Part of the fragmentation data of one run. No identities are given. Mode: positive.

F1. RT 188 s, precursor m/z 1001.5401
    ProductMz    norm. int.
      197.101          14.3
      215.113          19.4
      272.141          10.0
      292.112          29.8
      310.196          19.0
      326.157          11.6
      367.223          13.1
      385.235          15.7
      421.165          46.2
      518.222          12.7
      581.365          99.3
      582.367          30.3
      589.297          12.7
      617.294          42.7
      618.297          15.0
      702.384          12.2
      710.411          16.6
      730.381          65.6
      731.383          29.0
      787.404          50.9
      788.407          21.0
     1001.541         100.0

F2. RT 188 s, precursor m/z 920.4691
    ProductMz    norm. int.
      227.079          12.1
      245.106           7.0
      249.102          11.8
      251.117           6.6
      261.103           8.9
      279.115          20.9
      315.140           6.0
      344.168         100.0
      345.172          18.0
      493.240          15.8
      494.244           5.8
      523.251          18.3
      524.253           6.6
      588.302          69.8
      589.305          24.6
      758.412           8.7
      836.426          16.2
      837.428           8.3
      848.425           7.3
      866.438          19.8
      867.439           9.6
      902.457           7.5

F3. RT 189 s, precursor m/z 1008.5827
    ProductMz    norm. int.
      226.094           8.8
      229.131          15.0
      230.090          16.9
      244.107          11.7
      325.172           9.6
      339.190           8.7
      344.169          23.0
      428.205           7.1
      438.263          12.4
      468.239          14.5
      567.312          35.7
      568.314          12.1
      581.328          13.9
      588.300          16.6
      652.404           9.3
      680.400          65.7
      681.403          25.3
      758.416          14.3
      779.471         100.0
      780.473          42.4
      781.476          13.2
     1008.583          65.5

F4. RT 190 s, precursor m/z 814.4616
    ProductMz    norm. int.
      147.041           3.9
      169.102           5.9
      197.101           5.8
      227.152           3.9
      234.110           3.3
      244.107         100.0
      245.110          12.9
      255.150           8.9
      310.197           3.1
      311.181           6.6
      339.178           4.1
      352.211           6.4
      436.237           7.5
      440.243          26.5
      441.246           6.5
      451.285           6.4
      535.310           4.7
      652.405           3.3

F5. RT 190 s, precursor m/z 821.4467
    ProductMz    norm. int.
      155.048          12.3
      169.102          38.2
      197.101           9.1
      215.114          85.6
      216.117           9.7
      272.142          41.7
      310.197           8.0
      338.121          37.3
      367.223          11.5
      385.235          36.5
      386.237           8.4
      409.200          48.2
      410.203          11.5
      437.196         100.0
      438.199          25.0
      522.289           7.9
      550.285          47.2
      551.288          14.4
      581.365          26.1
      582.368           9.1
      607.309          34.5
      608.312          11.7

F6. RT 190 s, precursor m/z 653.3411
    ProductMz    norm. int.
       70.013           5.0
      136.039          11.5
      147.041           3.7
      169.103           6.5
      178.056          14.8
      197.101           4.1
      198.086           3.4
      213.135           4.2
      229.131         100.0
      230.089           7.9
      230.134          12.1
      235.121           5.7
      244.107          33.4
      245.109           4.7
      277.136          14.0
      280.100           6.3
      298.112          12.1
      305.133           9.5
      310.197           5.7
      361.165           6.2
      397.187           4.4
      440.242           4.7

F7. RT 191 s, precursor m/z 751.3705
    ProductMz    norm. int.
       70.013          14.7
      166.054          15.3
      169.102          14.3
      197.100          15.9
      215.114         100.0
      226.094          20.7
      233.105          16.6
      244.143          21.5
      261.103          24.4
      263.120          40.9
      326.157          29.7
      340.149          34.7
      344.169          31.0
      360.178          14.4
      453.239          27.1
      489.229          45.6
      490.234          15.5
      638.352          24.0
      653.365          19.2
      686.400          16.5
      748.345          23.4
      751.371          42.3

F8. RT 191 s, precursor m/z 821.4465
    ProductMz    norm. int.
      155.048          12.8
      169.102          44.9
      197.101          10.0
      215.114          91.6
      216.117          10.6
      272.141          41.7
      310.197           8.3
      338.121          43.4
      339.125           7.8
      367.222          11.5
      385.234          35.8
      409.199          50.4
      410.202          11.7
      437.196         100.0
      438.199          23.4
      522.290           7.8
      550.286          44.2
      551.289          14.0
      581.365          25.4
      582.368           8.2
      607.309          31.5
      608.312          11.3

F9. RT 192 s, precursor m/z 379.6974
    ProductMz    norm. int.
       70.013          31.2
       72.029          21.9
      102.011           9.1
      118.046          20.3
      120.041          19.9
      141.066          10.3
      143.082          24.8
      169.066          17.3
      169.102           7.8
      171.081          25.6
      183.084          15.5
      199.080          30.5
      217.109         100.0
      218.111          10.1
      227.078          35.6
      229.095          24.5
      245.107          57.9
      246.109           7.7
      268.146          31.8
      316.149           8.7
      326.158           9.0
      344.169          27.2

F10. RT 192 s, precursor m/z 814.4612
    ProductMz    norm. int.
      147.041           4.4
      169.103           7.8
      197.100           6.4
      215.114           8.3
      217.108           4.8
      227.078           8.1
      227.151           3.8
      229.132           7.0
      244.107         100.0
      245.109          16.9
      255.151           9.9
      311.181           6.6
      339.176           4.5
      344.169          28.7
      352.210           7.0
      436.239           7.3
      437.197           5.4
      440.243          21.4
      441.244           7.7
      451.286           7.0
      535.311           5.3
      588.303          12.7

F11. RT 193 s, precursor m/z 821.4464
    ProductMz    norm. int.
      155.048          15.6
      169.102          47.7
      197.100          12.4
      215.114          96.4
      216.118          11.7
      272.141          47.8
      310.196           8.0
      338.121          43.1
      367.222          12.4
      385.234          32.5
      386.237           7.1
      409.199          51.9
      410.203          11.8
      437.196         100.0
      438.199          23.4
      522.288           7.4
      550.286          40.4
      551.289          12.5
      581.365          22.6
      582.367           7.9
      607.310          29.0
      608.313           9.9

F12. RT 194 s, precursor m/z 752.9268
    ProductMz    norm. int.
      215.114          73.5
      216.117           8.8
      217.109          13.5
      226.095          10.1
      227.079          16.6
      229.130           6.8
      245.106          11.8
      268.145          10.7
      316.170          10.6
      340.148          18.1
      344.169         100.0
      425.243           6.7
      453.239          22.1
      491.246           7.5
      540.275           6.6
      588.302          51.7
      635.354           9.8
      636.345           8.1
      638.350          15.7
      639.354           6.1
      653.364          27.4
      654.364          11.2

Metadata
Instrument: impact HD
Study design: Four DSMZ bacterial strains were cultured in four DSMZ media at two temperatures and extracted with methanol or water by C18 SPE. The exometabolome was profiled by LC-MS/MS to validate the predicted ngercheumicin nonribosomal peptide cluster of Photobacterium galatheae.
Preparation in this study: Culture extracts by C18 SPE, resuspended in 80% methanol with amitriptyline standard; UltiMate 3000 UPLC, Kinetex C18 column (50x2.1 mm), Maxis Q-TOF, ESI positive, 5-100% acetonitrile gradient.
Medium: DSMZ medium 535
Extract: water
Setting: growth temperature 30 C
Run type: medium control
Title: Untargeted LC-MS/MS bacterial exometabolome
